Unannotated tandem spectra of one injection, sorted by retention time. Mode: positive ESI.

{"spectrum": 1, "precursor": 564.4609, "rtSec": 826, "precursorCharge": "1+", "peak_mz": [221.173, 265.261, 288.315, 321.196, 508.403, 546.456, 564.464], "intensity": [5, 18, 4, 4, 49, 30, 100]}

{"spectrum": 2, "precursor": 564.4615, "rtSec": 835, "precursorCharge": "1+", "peak_mz": [265.124, 270.247, 508.366, 546.443], "intensity": [9, 100, 26, 14]}

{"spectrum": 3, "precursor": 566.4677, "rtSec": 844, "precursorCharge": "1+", "peak_mz": [221.118, 237.149, 265.144, 266.147, 270.279, 271.283, 272.286, 451.325, 508.397, 509.403, 510.406, 537.472, 547.457, 566.469], "intensity": [5, 3, 11, 8, 76, 82, 8, 8, 19, 59, 12, 5, 10, 100]}

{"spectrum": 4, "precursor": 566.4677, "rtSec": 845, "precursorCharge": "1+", "peak_mz": [265.243, 266.256, 271.315, 272.279, 508.506, 509.414, 510.340, 537.483, 547.451, 548.432], "intensity": [5, 4, 60, 5, 24, 100, 17, 4, 24, 5]}

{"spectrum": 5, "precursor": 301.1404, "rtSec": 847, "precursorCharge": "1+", "peak_mz": [168.099, 171.060, 173.135, 189.070, 240.239, 240.967, 243.071, 245.111, 257.029, 259.890, 265.191, 272.335, 283.217, 284.173], "intensity": [16, 22, 12, 28, 27, 40, 22, 91, 10, 10, 11, 41, 100, 28]}

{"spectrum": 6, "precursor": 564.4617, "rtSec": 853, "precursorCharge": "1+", "peak_mz": [237.124, 265.126, 270.271, 507.460, 508.393, 536.445, 546.451, 564.459], "intensity": [3, 10, 100, 14, 86, 4, 24, 88]}

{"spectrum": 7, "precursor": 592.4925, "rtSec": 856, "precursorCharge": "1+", "peak_mz": [298.346, 299.276, 321.207, 574.471, 575.418], "intensity": [100, 5, 18, 35, 4]}

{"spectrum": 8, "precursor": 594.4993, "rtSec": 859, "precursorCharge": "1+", "peak_mz": [221.118, 298.311, 299.314, 300.317, 321.207, 322.210, 323.213, 575.487, 576.491, 592.494, 594.500], "intensity": [2, 63, 68, 7, 18, 20, 2, 16, 4, 19, 100]}

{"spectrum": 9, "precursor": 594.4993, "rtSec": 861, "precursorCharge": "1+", "peak_mz": [299.369, 300.347, 321.293, 322.269, 575.520, 576.498], "intensity": [100, 7, 16, 18, 63, 12]}

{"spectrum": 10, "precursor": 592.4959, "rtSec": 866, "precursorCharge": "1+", "peak_mz": [298.313, 299.290, 321.214, 574.499, 575.497], "intensity": [100, 4, 19, 39, 4]}

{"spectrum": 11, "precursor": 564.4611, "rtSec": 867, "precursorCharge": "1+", "peak_mz": [265.102, 270.241, 508.365, 546.386], "intensity": [12, 100, 25, 16]}

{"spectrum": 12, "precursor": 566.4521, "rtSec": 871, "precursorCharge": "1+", "peak_mz": [104.107, 125.000, 184.073, 265.143, 266.147, 270.279, 271.282, 509.402, 566.456], "intensity": [100, 3, 20, 4, 4, 25, 25, 6, 69]}

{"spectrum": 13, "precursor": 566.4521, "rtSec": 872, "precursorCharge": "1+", "peak_mz": [222.112, 265.129, 266.266, 270.269, 271.292, 272.295, 506.319, 508.437, 509.424, 510.512, 547.487, 548.465, 549.434, 566.449], "intensity": [4, 14, 11, 100, 100, 10, 4, 10, 39, 9, 37, 16, 7, 52]}

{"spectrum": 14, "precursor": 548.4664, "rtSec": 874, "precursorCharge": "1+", "peak_mz": [219.204, 270.294, 305.152, 492.410, 530.373], "intensity": [19, 100, 9, 9, 8]}

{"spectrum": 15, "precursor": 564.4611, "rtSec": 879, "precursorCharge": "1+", "peak_mz": [237.170, 265.184, 270.278, 507.560, 508.440, 536.475, 546.475], "intensity": [5, 12, 100, 14, 75, 5, 28]}

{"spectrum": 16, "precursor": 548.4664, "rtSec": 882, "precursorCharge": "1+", "peak_mz": [219.170, 270.274, 305.185, 492.407, 530.381], "intensity": [19, 100, 8, 10, 8]}

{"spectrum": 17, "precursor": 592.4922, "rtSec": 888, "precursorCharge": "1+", "peak_mz": [298.369, 299.287, 321.250, 382.278, 574.527, 575.497, 592.500], "intensity": [63, 2, 16, 2, 25, 2, 100]}

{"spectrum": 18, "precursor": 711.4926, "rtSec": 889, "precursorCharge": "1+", "peak_mz": [184.080, 438.209, 527.418, 626.208, 635.504, 650.381, 651.517, 652.480, 653.462, 666.495, 668.940, 672.761, 675.358, 693.440], "intensity": [9, 6, 5, 5, 7, 17, 100, 35, 85, 10, 6, 8, 7, 26]}

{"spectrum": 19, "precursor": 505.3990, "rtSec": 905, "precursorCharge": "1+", "peak_mz": [311.175, 349.983, 353.248, 394.419, 420.029, 445.471, 446.851, 448.293, 461.105, 476.125, 486.538, 487.404, 488.445, 496.786], "intensity": [17, 24, 13, 16, 19, 53, 31, 15, 19, 13, 55, 100, 16, 73]}

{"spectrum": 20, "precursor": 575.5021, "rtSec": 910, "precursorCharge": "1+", "peak_mz": [135.153, 149.130, 163.173, 175.206, 177.228, 239.228, 245.253, 263.165, 301.327, 313.246, 319.250, 501.570, 556.440, 557.464], "intensity": [16, 13, 17, 15, 16, 62, 25, 100, 14, 18, 98, 27, 70, 79]}

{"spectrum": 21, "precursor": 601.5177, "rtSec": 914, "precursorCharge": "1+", "peak_mz": [135.069, 149.103, 163.136, 175.141, 177.214, 245.221, 247.232, 263.240, 265.216, 319.261, 321.263, 527.460, 545.472, 601.523], "intensity": [16, 15, 15, 13, 12, 17, 18, 66, 86, 76, 20, 33, 11, 100]}

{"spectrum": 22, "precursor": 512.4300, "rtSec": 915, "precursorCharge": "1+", "peak_mz": [213.040, 269.129, 270.256, 453.275, 494.389, 495.446], "intensity": [7, 15, 100, 8, 4, 8]}

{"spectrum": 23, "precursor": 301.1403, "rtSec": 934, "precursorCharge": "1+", "peak_mz": [171.050, 175.178, 219.082, 227.201, 240.239, 241.169, 245.029, 255.321, 256.985, 265.181, 282.274, 283.177, 284.129, 301.145], "intensity": [3, 2, 2, 3, 6, 5, 12, 6, 2, 3, 8, 8, 2, 100]}

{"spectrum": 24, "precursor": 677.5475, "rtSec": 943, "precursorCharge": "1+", "peak_mz": [125.000, 184.073, 185.077, 186.077], "intensity": [3, 100, 29, 11]}

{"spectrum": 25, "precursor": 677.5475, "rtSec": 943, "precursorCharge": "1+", "peak_mz": [184.045, 184.991, 186.000, 658.483, 659.506], "intensity": [100, 22, 3, 10, 4]}

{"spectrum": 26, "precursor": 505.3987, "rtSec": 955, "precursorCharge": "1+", "peak_mz": [227.134, 233.211, 393.272, 417.361, 445.375, 446.516, 447.490, 448.983, 469.671, 486.690, 487.458, 488.427, 496.803, 497.471], "intensity": [13, 10, 8, 14, 10, 17, 13, 14, 12, 11, 52, 12, 100, 45]}

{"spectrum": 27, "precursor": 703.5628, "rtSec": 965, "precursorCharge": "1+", "peak_mz": [184.086, 184.989, 185.994, 684.522, 685.516], "intensity": [100, 20, 3, 12, 4]}

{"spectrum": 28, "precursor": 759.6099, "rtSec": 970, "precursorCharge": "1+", "peak_mz": [104.107, 146.982, 184.073, 185.077, 487.315, 521.263, 522.268, 523.261, 540.474, 541.478, 575.416, 576.412, 576.495, 664.466], "intensity": [10, 5, 100, 8, 6, 12, 7, 28, 23, 6, 13, 18, 46, 13]}

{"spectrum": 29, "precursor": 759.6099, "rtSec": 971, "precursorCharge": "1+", "peak_mz": [184.018, 487.218, 523.273, 575.383, 576.401, 577.354, 618.573, 699.274, 700.451, 701.508, 723.508, 724.505, 741.283, 742.279], "intensity": [12, 8, 20, 19, 67, 14, 8, 17, 100, 16, 64, 42, 40, 13]}

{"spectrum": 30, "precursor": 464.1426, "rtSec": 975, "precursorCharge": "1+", "peak_mz": [147.066, 149.045, 151.041, 236.237, 324.976, 331.082, 341.016, 342.018, 343.015, 359.026, 360.026, 361.026, 391.462, 431.085], "intensity": [7, 10, 4, 4, 4, 3, 22, 15, 100, 6, 6, 32, 4, 24]}

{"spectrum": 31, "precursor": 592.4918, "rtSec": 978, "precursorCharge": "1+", "peak_mz": [265.118, 298.287, 536.368, 574.415], "intensity": [8, 100, 23, 13]}

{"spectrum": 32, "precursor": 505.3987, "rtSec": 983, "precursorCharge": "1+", "peak_mz": [289.191, 420.417, 423.260, 430.265, 445.373, 446.732, 456.362, 475.361, 486.595, 487.406, 488.299, 496.780, 497.437, 499.104], "intensity": [9, 7, 9, 7, 40, 25, 6, 8, 15, 62, 24, 100, 24, 6]}

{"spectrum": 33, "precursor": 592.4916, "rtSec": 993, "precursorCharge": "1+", "peak_mz": [265.190, 298.346, 299.134, 535.708, 536.498, 564.561, 574.527], "intensity": [7, 100, 3, 18, 94, 5, 23]}

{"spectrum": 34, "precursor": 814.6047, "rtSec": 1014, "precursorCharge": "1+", "peak_mz": [90.938, 100.992, 123.001, 143.978, 146.982, 184.073, 297.124, 324.774, 446.140, 609.484, 631.470, 697.669, 755.459, 796.000], "intensity": [6, 5, 6, 5, 18, 100, 6, 6, 6, 11, 66, 6, 9, 5]}

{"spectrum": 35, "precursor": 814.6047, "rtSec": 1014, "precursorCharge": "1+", "peak_mz": [184.140, 629.605, 631.557, 755.401, 756.586, 782.512, 796.629], "intensity": [5, 4, 10, 100, 73, 4, 6]}

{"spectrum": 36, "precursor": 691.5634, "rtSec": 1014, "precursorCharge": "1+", "peak_mz": [125.000, 184.073, 185.077, 186.078], "intensity": [4, 100, 27, 11]}

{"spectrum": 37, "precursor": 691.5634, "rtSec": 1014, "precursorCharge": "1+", "peak_mz": [184.065, 184.969, 185.993, 672.547, 673.544], "intensity": [100, 22, 4, 12, 5]}

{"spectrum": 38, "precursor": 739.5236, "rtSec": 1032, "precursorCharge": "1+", "peak_mz": [184.053, 597.478, 598.443, 678.519, 679.431, 680.433, 681.489, 721.382, 722.419], "intensity": [8, 10, 100, 8, 77, 43, 36, 8, 5]}

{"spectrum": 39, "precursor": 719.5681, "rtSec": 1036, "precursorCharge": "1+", "peak_mz": [184.038, 595.480, 701.567], "intensity": [100, 18, 21]}

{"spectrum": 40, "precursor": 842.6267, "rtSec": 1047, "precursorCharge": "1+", "peak_mz": [464.308, 502.286, 538.287, 600.220, 659.445, 756.515, 757.549, 782.599, 783.501, 784.545, 804.524, 805.470, 806.535, 824.803], "intensity": [8, 25, 7, 17, 27, 7, 23, 6, 34, 45, 100, 33, 9, 7]}

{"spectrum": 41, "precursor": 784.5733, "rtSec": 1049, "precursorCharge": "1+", "peak_mz": [184.002, 185.024, 186.037], "intensity": [100, 26, 11]}

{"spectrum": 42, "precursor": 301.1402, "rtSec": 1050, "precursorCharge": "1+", "peak_mz": [145.003, 171.098, 240.215, 241.103, 242.091, 244.944, 254.204, 257.323, 258.026, 266.165, 282.208, 283.174, 284.215, 301.136], "intensity": [2, 4, 4, 6, 1, 9, 2, 3, 2, 2, 2, 18, 5, 100]}

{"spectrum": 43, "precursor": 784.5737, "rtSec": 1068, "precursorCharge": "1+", "peak_mz": [184.042, 185.031, 186.055, 725.527, 726.585], "intensity": [100, 25, 9, 4, 4]}

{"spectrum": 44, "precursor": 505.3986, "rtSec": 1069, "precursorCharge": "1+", "peak_mz": [231.149, 248.228, 249.008, 266.287, 355.245, 377.859, 445.226, 445.829, 447.390, 469.190, 486.579, 487.405, 488.395, 497.084], "intensity": [9, 13, 14, 16, 9, 11, 38, 9, 10, 9, 10, 92, 32, 100]}

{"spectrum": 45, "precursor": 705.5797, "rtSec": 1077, "peak_mz": [184.041, 184.964, 686.539, 687.551], "intensity": [100, 20, 13, 4]}

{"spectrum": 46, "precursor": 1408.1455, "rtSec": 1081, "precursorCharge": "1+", "peak_mz": [98.984, 125.000, 184.073, 185.077], "intensity": [3, 10, 100, 11]}

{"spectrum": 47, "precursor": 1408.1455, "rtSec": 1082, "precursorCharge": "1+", "peak_mz": [685.643, 686.633, 703.762, 704.572, 705.472, 717.648, 718.640, 886.808, 887.670, 888.568, 889.544], "intensity": [3, 3, 99, 100, 22, 4, 4, 57, 68, 18, 4]}

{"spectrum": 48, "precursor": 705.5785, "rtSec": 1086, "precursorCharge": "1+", "peak_mz": [184.063, 185.036, 686.631, 687.632], "intensity": [100, 19, 13, 4]}

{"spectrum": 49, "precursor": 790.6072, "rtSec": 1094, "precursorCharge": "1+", "peak_mz": [184.029, 262.224, 524.331, 526.419, 610.604, 628.558, 649.561, 731.568, 732.613, 754.541], "intensity": [100, 6, 4, 5, 23, 7, 19, 7, 15, 4]}

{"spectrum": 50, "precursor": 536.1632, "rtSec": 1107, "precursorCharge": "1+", "peak_mz": [147.066, 149.045, 221.084, 223.064, 281.051, 299.062, 326.966, 341.018, 344.977, 359.029, 415.037], "intensity": [23, 35, 13, 8, 100, 39, 17, 16, 12, 6, 36]}

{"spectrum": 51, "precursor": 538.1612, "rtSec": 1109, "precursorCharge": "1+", "peak_mz": [147.066, 149.045, 151.041, 221.084, 281.051, 282.051, 283.048, 299.061, 300.062, 301.059, 328.963, 343.015, 346.973, 417.035], "intensity": [37, 50, 13, 16, 89, 42, 100, 32, 16, 37, 19, 20, 13, 70]}

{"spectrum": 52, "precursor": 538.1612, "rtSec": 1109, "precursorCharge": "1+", "peak_mz": [281.051, 282.027, 283.007, 504.247, 505.086, 520.061, 521.092], "intensity": [10, 6, 12, 9, 42, 21, 100]}

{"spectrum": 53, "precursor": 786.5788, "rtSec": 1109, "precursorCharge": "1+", "peak_mz": [125.000, 184.073, 185.077, 186.077, 187.081, 645.484], "intensity": [4, 100, 44, 42, 10, 3]}

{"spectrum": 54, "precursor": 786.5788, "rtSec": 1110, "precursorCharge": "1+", "peak_mz": [184.051, 185.016, 186.022, 187.050, 645.475, 743.493], "intensity": [100, 48, 52, 12, 13, 17]}

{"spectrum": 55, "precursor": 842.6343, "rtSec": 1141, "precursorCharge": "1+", "peak_mz": [124.999, 146.982, 184.073, 637.520, 659.500, 783.485], "intensity": [4, 26, 100, 13, 72, 10]}

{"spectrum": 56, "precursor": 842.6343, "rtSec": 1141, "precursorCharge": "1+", "peak_mz": [184.071, 659.535, 783.505, 784.615], "intensity": [4, 11, 100, 84]}

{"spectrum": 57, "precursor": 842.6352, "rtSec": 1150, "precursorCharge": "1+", "peak_mz": [141.869, 145.911, 146.982, 184.073, 240.958, 349.215, 389.230, 507.247, 623.482, 659.500], "intensity": [6, 8, 14, 100, 5, 7, 6, 6, 7, 41]}

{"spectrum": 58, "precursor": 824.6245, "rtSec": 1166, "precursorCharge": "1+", "peak_mz": [184.073, 185.076, 186.077, 198.089], "intensity": [100, 13, 4, 13]}

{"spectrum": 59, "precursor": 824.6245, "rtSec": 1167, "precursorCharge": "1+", "peak_mz": [184.158, 185.115, 198.179, 544.454, 625.581, 641.606, 764.598, 765.551, 766.638, 788.822, 792.677], "intensity": [20, 3, 6, 9, 6, 3, 15, 100, 77, 3, 4]}

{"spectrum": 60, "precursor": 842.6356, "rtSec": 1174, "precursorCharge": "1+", "peak_mz": [184.053, 458.329, 550.371, 552.451, 659.697, 701.605, 782.828, 783.582, 784.648, 799.591, 806.677, 810.800, 824.543], "intensity": [16, 15, 3, 5, 9, 7, 9, 84, 100, 5, 5, 6, 5]}

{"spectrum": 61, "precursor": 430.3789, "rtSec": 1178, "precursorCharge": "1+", "peak_mz": [164.083, 165.091, 166.094, 205.122, 387.326, 430.380], "intensity": [18, 29, 1, 6, 1, 100]}

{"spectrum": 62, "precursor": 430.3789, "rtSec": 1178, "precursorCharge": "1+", "peak_mz": [136.085, 163.162, 164.118, 165.108, 166.093, 175.191, 191.153, 205.134, 219.170, 387.292, 401.399, 402.376, 411.370, 412.365], "intensity": [4, 8, 52, 100, 10, 3, 4, 60, 6, 17, 9, 5, 8, 8]}

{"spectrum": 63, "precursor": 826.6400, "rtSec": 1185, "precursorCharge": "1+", "peak_mz": [184.077, 464.383, 585.427, 590.507, 643.498, 715.670, 764.730, 767.605, 768.652, 790.751, 791.565, 794.728, 797.676, 826.652], "intensity": [58, 33, 7, 10, 21, 9, 14, 100, 81, 12, 9, 9, 9, 31]}

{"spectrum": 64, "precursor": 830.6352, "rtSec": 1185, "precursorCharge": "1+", "peak_mz": [104.976, 124.999, 131.161, 146.982, 184.073, 185.075, 445.266, 472.363, 623.694, 625.507, 646.548, 647.437, 647.566, 771.564], "intensity": [5, 6, 5, 36, 100, 6, 14, 5, 5, 9, 12, 78, 53, 11]}

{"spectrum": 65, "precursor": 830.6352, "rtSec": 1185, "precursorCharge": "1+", "peak_mz": [184.071, 504.365, 647.471, 770.531, 771.511, 772.575, 790.717], "intensity": [3, 7, 41, 9, 100, 40, 4]}

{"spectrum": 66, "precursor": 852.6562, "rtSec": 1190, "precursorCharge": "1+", "peak_mz": [464.356, 490.516, 526.403, 582.425, 669.581, 703.991, 792.953, 793.625, 794.553, 816.562, 817.745, 818.680, 822.554, 834.608], "intensity": [9, 10, 6, 6, 14, 6, 20, 62, 100, 9, 14, 7, 5, 11]}

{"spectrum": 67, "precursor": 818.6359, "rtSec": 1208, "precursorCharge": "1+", "peak_mz": [184.071, 758.571, 759.544, 760.613], "intensity": [23, 6, 23, 100]}

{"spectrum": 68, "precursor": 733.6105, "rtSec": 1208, "peak_mz": [184.077, 185.044, 714.713], "intensity": [100, 18, 13]}

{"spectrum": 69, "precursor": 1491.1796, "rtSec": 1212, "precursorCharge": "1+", "peak_mz": [731.653, 745.665, 760.638, 774.643, 943.692, 944.589], "intensity": [54, 3, 89, 10, 100, 3]}

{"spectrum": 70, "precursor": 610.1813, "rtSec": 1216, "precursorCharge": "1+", "peak_mz": [147.066, 149.045, 221.084, 239.095, 266.999, 281.051, 285.009, 299.062, 326.966, 344.977, 355.070, 400.985, 415.037, 418.995], "intensity": [10, 15, 39, 7, 23, 27, 21, 12, 5, 4, 100, 19, 11, 3]}

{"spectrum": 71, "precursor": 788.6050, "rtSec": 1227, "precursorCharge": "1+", "peak_mz": [183.990, 185.027, 186.016], "intensity": [100, 25, 10]}

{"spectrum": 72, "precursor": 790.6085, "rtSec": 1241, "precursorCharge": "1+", "peak_mz": [125.000, 184.073, 185.077, 186.077, 187.081], "intensity": [4, 100, 41, 44, 10]}

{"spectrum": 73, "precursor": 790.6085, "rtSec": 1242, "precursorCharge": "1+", "peak_mz": [184.000, 185.012, 186.023, 187.018], "intensity": [100, 46, 46, 11]}

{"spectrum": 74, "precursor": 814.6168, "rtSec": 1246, "peak_mz": [184.028, 185.005, 186.044, 502.296, 506.336, 796.607], "intensity": [100, 21, 7, 5, 4, 5]}

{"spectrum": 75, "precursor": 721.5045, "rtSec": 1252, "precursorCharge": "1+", "peak_mz": [184.188, 185.129, 280.215, 420.468, 537.799, 538.642, 575.747, 579.715, 663.565, 664.481, 665.443, 679.694, 705.540], "intensity": [100, 33, 4, 4, 15, 7, 18, 6, 85, 19, 8, 10, 9]}

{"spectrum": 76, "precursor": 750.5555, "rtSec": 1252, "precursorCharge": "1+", "peak_mz": [146.981, 184.073, 185.076, 186.077, 228.107, 254.124, 496.243], "intensity": [9, 100, 23, 11, 3, 3, 6]}

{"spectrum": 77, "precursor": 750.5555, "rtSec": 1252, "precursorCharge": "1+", "peak_mz": [184.035, 185.145, 361.359, 364.271, 365.337, 387.301, 390.303, 392.433, 625.648, 626.562, 627.749, 663.493, 664.608, 732.566], "intensity": [78, 19, 13, 100, 10, 36, 58, 44, 49, 76, 13, 55, 15, 20]}

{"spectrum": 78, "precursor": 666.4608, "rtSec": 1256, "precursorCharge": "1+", "peak_mz": [440.207, 441.209, 442.211, 495.263, 496.269, 497.271, 498.274, 552.331, 553.334, 554.337, 609.398, 610.399], "intensity": [10, 19, 12, 4, 33, 100, 98, 9, 42, 64, 3, 15]}

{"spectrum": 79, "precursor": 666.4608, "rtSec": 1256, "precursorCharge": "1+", "peak_mz": [553.338, 554.331, 608.564, 609.426, 610.359], "intensity": [9, 13, 4, 32, 100]}

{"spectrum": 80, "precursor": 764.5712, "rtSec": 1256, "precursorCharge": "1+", "peak_mz": [185.174, 361.360, 378.293, 387.306, 404.305, 479.128, 623.645, 663.479, 746.678], "intensity": [5, 9, 100, 40, 51, 3, 9, 10, 20]}

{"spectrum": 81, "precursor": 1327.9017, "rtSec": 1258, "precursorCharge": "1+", "peak_mz": [327.024, 495.322, 496.282, 551.477, 552.504, 553.585, 607.517, 608.516, 609.375, 663.536, 664.505, 665.446, 716.468, 1280.117], "intensity": [7, 39, 20, 9, 23, 8, 65, 21, 10, 83, 100, 75, 7, 13]}

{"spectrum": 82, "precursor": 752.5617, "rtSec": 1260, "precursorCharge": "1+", "peak_mz": [184.048, 363.315, 364.242, 390.234, 391.339, 416.241, 611.517, 627.511, 664.123, 708.550, 734.582], "intensity": [3, 11, 12, 47, 7, 4, 100, 6, 7, 4, 11]}

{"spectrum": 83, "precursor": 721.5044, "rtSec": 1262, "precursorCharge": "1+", "peak_mz": [184.105, 186.096, 479.338, 481.318, 596.567, 663.478, 664.210, 678.609, 703.673], "intensity": [100, 30, 18, 5, 5, 28, 19, 16, 6]}

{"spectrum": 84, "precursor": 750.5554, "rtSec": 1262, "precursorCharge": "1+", "peak_mz": [184.159, 185.227, 361.435, 364.413, 390.340, 392.445, 604.566, 625.569, 626.644, 663.577, 664.567, 691.753, 707.669, 732.752], "intensity": [26, 6, 12, 23, 100, 8, 7, 34, 35, 37, 22, 5, 16, 16]}

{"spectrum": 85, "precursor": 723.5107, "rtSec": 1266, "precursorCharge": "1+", "peak_mz": [184.073, 185.077, 186.078], "intensity": [100, 31, 15]}

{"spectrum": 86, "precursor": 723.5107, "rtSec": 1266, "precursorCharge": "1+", "peak_mz": [184.029, 185.007, 186.155, 603.524, 625.495, 663.617, 664.495, 705.311, 706.435], "intensity": [100, 38, 13, 3, 46, 6, 7, 12, 5]}

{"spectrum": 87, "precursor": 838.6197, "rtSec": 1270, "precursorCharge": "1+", "peak_mz": [184.039, 185.023, 778.534], "intensity": [100, 16, 13]}

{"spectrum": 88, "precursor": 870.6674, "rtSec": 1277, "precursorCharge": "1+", "peak_mz": [122.119, 140.833, 146.905, 146.982, 184.073, 307.262, 309.278, 353.210, 536.412, 632.167, 734.167, 762.705, 811.560], "intensity": [3, 3, 3, 4, 100, 3, 4, 3, 3, 4, 3, 4, 4]}

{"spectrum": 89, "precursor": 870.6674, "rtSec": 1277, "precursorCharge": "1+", "peak_mz": [811.502, 812.640, 835.688], "intensity": [24, 100, 3]}

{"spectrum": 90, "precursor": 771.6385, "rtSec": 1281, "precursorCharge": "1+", "peak_mz": [184.057, 711.520, 712.503, 753.625], "intensity": [100, 11, 3, 14]}

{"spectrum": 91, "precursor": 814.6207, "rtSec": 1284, "peak_mz": [184.013, 184.976, 186.019, 367.180, 771.417, 796.606], "intensity": [100, 20, 8, 6, 13, 7]}

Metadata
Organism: Homo sapiens
Preparation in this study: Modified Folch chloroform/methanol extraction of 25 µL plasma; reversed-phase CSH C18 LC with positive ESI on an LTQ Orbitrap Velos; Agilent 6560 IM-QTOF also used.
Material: plasma
Extract: modified Folch chloroform/methanol
Method: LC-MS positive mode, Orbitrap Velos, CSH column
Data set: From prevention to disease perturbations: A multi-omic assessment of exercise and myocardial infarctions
